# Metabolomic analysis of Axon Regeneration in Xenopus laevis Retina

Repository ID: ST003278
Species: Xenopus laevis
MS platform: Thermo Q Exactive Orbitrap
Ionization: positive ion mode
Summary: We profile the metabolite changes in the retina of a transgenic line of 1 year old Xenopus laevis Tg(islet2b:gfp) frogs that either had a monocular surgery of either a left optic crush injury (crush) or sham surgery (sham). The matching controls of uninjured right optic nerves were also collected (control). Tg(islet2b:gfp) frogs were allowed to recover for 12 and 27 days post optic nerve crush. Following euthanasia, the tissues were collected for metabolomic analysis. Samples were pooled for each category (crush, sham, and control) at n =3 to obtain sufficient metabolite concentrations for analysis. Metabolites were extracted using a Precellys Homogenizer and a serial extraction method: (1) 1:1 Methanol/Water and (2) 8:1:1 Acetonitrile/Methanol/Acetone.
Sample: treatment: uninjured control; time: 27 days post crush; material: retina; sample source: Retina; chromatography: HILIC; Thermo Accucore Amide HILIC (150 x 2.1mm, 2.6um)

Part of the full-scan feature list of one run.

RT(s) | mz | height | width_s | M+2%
856 | 178.1223 | 2.3e5 | 4 | -
856 | 405.2602 | 2.3e5 | 7 | -
856 | 310.2733 | 2.3e5 | 5 | -
856 | 169.1332 | 2.2e5 | 6 | -
856 | 245.1354 | 2.2e5 | 6 | -
856 | 165.1384 | 2.2e5 | 7 | -
856 | 108.0577 | 2.1e5 | 13 | -
856 | 196.1441 | 2.1e5 | 7 | -
856 | 329.1925 | 2.1e5 | 6 | -
856 | 259.1510 | 2.1e5 | 7 | -
856 | 362.9254 | 2.0e5 | 9 | -
856 | 328.2322 | 2.0e5 | 6 | -
856 | 355.2811 | 2.0e5 | 7 | -
856 | 289.1405 | 2.0e5 | 5 | -
856 | 389.2498 | 1.9e5 | 5 | -
856 | 403.1924 | 1.9e5 | 7 | -
856 | 195.1224 | 1.9e5 | 4 | -
856 | 117.1023 | 1.9e5 | 5 | -
856 | 268.2628 | 1.9e5 | 6 | -
856 | 169.1696 | 1.9e5 | 8 | -
856 | 183.1620 | 1.9e5 | 5 | -
856 | 231.1198 | 1.8e5 | 7 | -
856 | 391.1927 | 1.8e5 | 4 | -
856 | 174.1849 | 1.8e5 | 8 | -
856 | 631.2999 | 1.8e5 | 5 | -
856 | 441.1754 | 1.7e5 | 5 | -
856 | 472.3623 | 1.7e5 | 4 | -
856 | 516.3882 | 1.7e5 | 6 | -
856 | 242.2473 | 1.6e5 | 5 | -
856 | 268.2111 | 1.6e5 | 4 | -
856 | 197.1644 | 1.6e5 | 7 | -
856 | 465.2599 | 1.6e5 | 7 | -
856 | 104.0952 | 1.6e5 | 5 | -
856 | 757.4691 | 1.5e5 | 7 | -
856 | 339.1194 | 1.5e5 | 8 | -
856 | 205.1906 | 1.5e5 | 4 | -
856 | 326.2529 | 1.4e5 | 4 | -
856 | 301.2843 | 1.4e5 | 10 | -
856 | 543.2471 | 1.4e5 | 8 | -
856 | 378.1972 | 1.4e5 | 9 | -
